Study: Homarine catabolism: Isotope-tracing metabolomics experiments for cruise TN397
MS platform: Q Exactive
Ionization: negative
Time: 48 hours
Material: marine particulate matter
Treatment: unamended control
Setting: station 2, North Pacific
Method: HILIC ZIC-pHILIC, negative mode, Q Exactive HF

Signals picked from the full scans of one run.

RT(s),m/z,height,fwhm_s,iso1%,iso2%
5,85.0396,4.2e5,5,-,-
5,96.0556,3.8e5,5,-,-
5,88.0029,3.0e5,5,-,-
5,99.0553,2.9e5,4,-,-
5,154.0615,2.8e5,4,-,-
5,99.9247,2.6e5,5,-,-
5,136.0143,2.6e5,4,-,-
5,91.0207,1.6e5,3,-,-
5,112.0145,1.5e5,4,-,-
5,198.0227,1.3e5,6,-,-
5,84.0443,1.1e5,22,-,-
5,143.0705,1.0e5,5,-,-
5,114.0303,7.4e4,4,-,-
6,162.0666,4.0e5,3,-,-
6,136.8907,3.9e5,3,-,-
6,159.0668,3.9e5,4,-,-
6,89.0134,3.8e5,3,-,-
6,187.0621,3.8e5,3,-,-
6,101.0233,3.5e5,6,-,-
6,98.9548,3.3e5,6,-,-
6,189.0778,3.0e5,3,-,-
6,135.9442,2.9e5,3,-,-
6,173.0463,2.9e5,3,-,-
6,138.0664,2.9e5,4,-,-
6,177.0776,2.6e5,5,-,-
6,115.0027,2.5e5,6,-,-
6,202.0731,1.6e5,5,-,-
6,159.0306,1.6e5,3,-,-
6,201.0778,1.4e5,3,-,-
6,160.0620,1.4e5,3,-,-
6,174.0666,1.3e5,3,-,-
6,142.0402,1.2e5,5,-,-
6,115.0291,1.2e5,7,-,-
6,216.0889,1.1e5,13,-,-
6,93.0192,1.0e5,6,-,-
6,143.0353,6.8e4,23,-,-
7,61.0175,3.6e5,8,-,-
7,147.0668,3.6e5,4,-,-
7,171.0670,3.6e5,4,-,-
7,190.0730,1.2e5,14,-,-
7,61.0270,8.7e4,19,-,-
7,169.0513,7.4e4,25,-,-
8,61.9614,9.7e4,11,-,-
9,117.0182,1.7e5,14,-,-
9,63.9914,2.1e5,12,-,-
10,108.0556,2.5e5,29,-,-
10,214.0798,9.2e4,14,-,-
10,61.0368,6.8e4,9,-,-
10,61.0047,6.2e4,8,-,-
10,157.0114,5.9e4,8,-,-
10,124.9830,5.1e4,8,-,-
11,62.9842,1.1e5,10,-,-
11,213.0738,1.0e5,11,-,-
11,133.0591,9.3e4,29,-,-
11,110.0713,6.0e4,24,-,-
11,187.0731,5.8e4,7,-,-
12,91.0389,6.7e4,20,-,-
12,172.0068,4.5e4,8,-,-
12,123.8905,3.9e4,29,-,-
13,199.0734,6.3e4,25,-,-
13,201.0889,4.8e4,25,-,-
13,137.0541,4.6e4,12,-,-
14,61.0014,4.0e5,8,-,-
14,248.7664,6.6e4,8,-,-
14,246.0572,5.6e4,10,-,-
14,151.0505,4.8e4,26,-,-
15,174.0780,1.2e5,32,-,-
15,155.0355,7.2e4,9,-,-
15,149.0825,5.8e4,11,-,-
16,114.9351,6.6e4,9,-,-
16,230.1049,5.7e4,28,-,-
16,199.0620,4.4e4,10,-,-
16,172.0703,4.2e4,9,-,-
18,293.1765,5.9e4,23,-,-
19,238.1277,5.1e4,12,-,-
20,61.0431,5.5e4,9,-,-
21,134.0545,5.0e4,16,-,-
22,179.0569,4.8e4,16,-,-
22,239.1128,4.2e4,12,-,-
22,213.0890,1.0e5,19,-,-
22,211.0734,6.3e4,6,-,-
23,172.0622,2.0e5,8,-,-
23,173.0826,2.0e5,32,-,-
23,144.0559,2.0e5,29,-,-
23,162.0778,1.9e5,28,-,-
23,185.0827,1.1e5,22,-,-
23,183.0671,8.0e4,16,-,-
23,137.0711,7.7e4,21,-,-
23,239.1063,6.6e4,57,-,-
23,182.0467,5.3e4,8,-,-
23,96.0444,4.4e4,16,-,-
23,134.0463,4.3e4,8,-,-
24,188.0936,8.2e4,28,-,-
24,158.0716,7.3e4,33,-,-
24,110.0237,6.9e4,13,-,-
24,146.0544,5.7e4,33,-,-
24,96.0193,4.0e4,18,-,-
25,61.0014,2.8e5,6,-,-
26,61.9982,1.1e5,30,-,-
26,114.9348,6.1e4,6,-,-
26,93.0276,5.5e4,36,-,-
26,115.0140,3.9e4,9,-,-
27,108.0444,4.0e4,10,-,-
29,196.0625,6.0e4,16,-,-
29,63.9913,4.1e4,7,-,-
30,93.0196,6.4e4,20,-,-
30,80.0243,5.5e4,6,-,-
30,83.0433,5.1e4,6,-,-
31,213.0894,9.2e4,5,-,-
31,80.0107,4.5e4,26,-,-
32,94.0036,8.2e4,9,-,-
32,127.0391,4.3e4,14,-,-
32,61.0018,1.6e5,7,-,-
32,61.0359,1.1e5,10,-,-
32,61.0269,9.3e4,19,-,-
32,114.9351,5.9e4,6,-,-
33,473.2828,3.8e4,10,-,-
34,143.0354,5.2e4,5,-,-
35,61.0431,5.9e4,14,-,-
35,117.9277,5.0e4,30,-,-
38,114.9351,6.5e4,13,-,-
38,238.1277,5.0e4,10,-,-
39,215.0096,4.8e4,12,-,-
42,211.9123,6.1e4,25,-,-
42,226.9881,4.4e4,5,-,-
43,214.0807,1.4e5,27,-,-
43,89.0134,2.5e5,11,-,-
43,191.0933,7.9e4,63,-,-
43,201.0890,4.0e4,8,-,-
44,83.0433,4.9e4,14,-,-
45,117.0911,9.4e4,81,-,-
45,228.0888,6.1e4,47,-,-
45,91.0389,5.9e4,21,-,-
45,119.0353,5.5e4,24,-,-
45,149.0824,5.1e4,23,-,-
45,191.0569,4.5e4,10,-,-
45,96.0192,4.5e4,13,-,-
46,95.9750,6.9e4,64,-,-
46,199.1700,5.3e4,17,-,-
46,211.0735,5.0e4,15,-,-
46,179.0568,4.9e4,13,-,-
47,156.0560,1.1e5,9,-,-
47,213.0890,8.6e4,11,-,-
47,121.0591,8.5e4,8,-,-
47,176.0823,6.3e4,11,-,-
47,199.0734,5.6e4,7,-,-
47,134.0545,5.5e4,9,-,-
47,169.0512,5.1e4,15,-,-
47,151.0505,4.0e4,7,-,-
48,110.0712,4.7e4,7,-,-
48,108.0444,3.9e4,10,-,-
49,114.9350,6.5e4,13,-,-
49,68.0243,6.5e4,34,-,-
50,143.0354,5.0e4,15,-,-
50,238.1276,4.9e4,10,-,-
50,239.1128,4.8e4,40,-,-
50,136.8907,3.9e4,11,-,-
51,161.0826,1.8e5,12,-,-
51,139.0616,4.7e4,8,-,-
52,80.0107,4.3e4,22,-,-
53,74.9927,6.8e4,33,-,-
53,80.0242,5.4e4,10,-,-
53,157.0115,5.6e4,26,-,-
54,311.1691,4.1e4,8,-,-
54,107.0492,4.1e4,19,-,-
56,221.1546,6.8e4,25,-,-
56,215.0095,5.0e4,17,-,-
56,129.0296,4.1e4,25,-,-
57,61.0046,9.1e4,11,-,-
57,170.9962,7.0e4,17,-,-
59,116.0343,4.2e4,16,-,-
60,61.0275,8.7e4,8,-,-
60,114.9351,6.9e4,7,-,-
62,147.0304,6.9e4,27,-,-
62,93.0447,6.3e4,22,-,-
62,176.0571,4.6e4,8,-,-
63,99.0440,4.0e4,7,-,-
64,199.0735,6.2e4,23,-,-
64,193.0727,5.1e4,12,-,-
65,176.0823,5.9e4,19,-,-
65,114.0550,4.1e4,8,-,-
67,93.0276,6.1e4,17,-,-
68,114.9350,5.3e4,4,-,-
68,148.0700,4.8e4,6,-,-
68,227.1049,4.3e4,19,-,-
69,119.0353,9.0e4,15,-,-
69,238.1278,5.0e4,13,-,-
70,198.0782,1.9e5,16,-,-
70,213.0889,1.0e5,5,-,-
70,133.0398,9.7e4,26,-,-
71,61.0011,4.0e5,8,-,-
71,90.0087,3.6e5,17,-,-
71,115.0291,9.1e4,29,-,-
71,243.0999,6.7e4,7,-,-
71,196.0625,6.4e4,13,-,-
71,143.0354,6.4e4,19,-,-
71,110.0237,6.1e4,19,-,-
72,131.0434,4.9e4,13,-,-
72,99.0553,4.6e4,5,-,-
72,179.0570,4.5e4,16,-,-
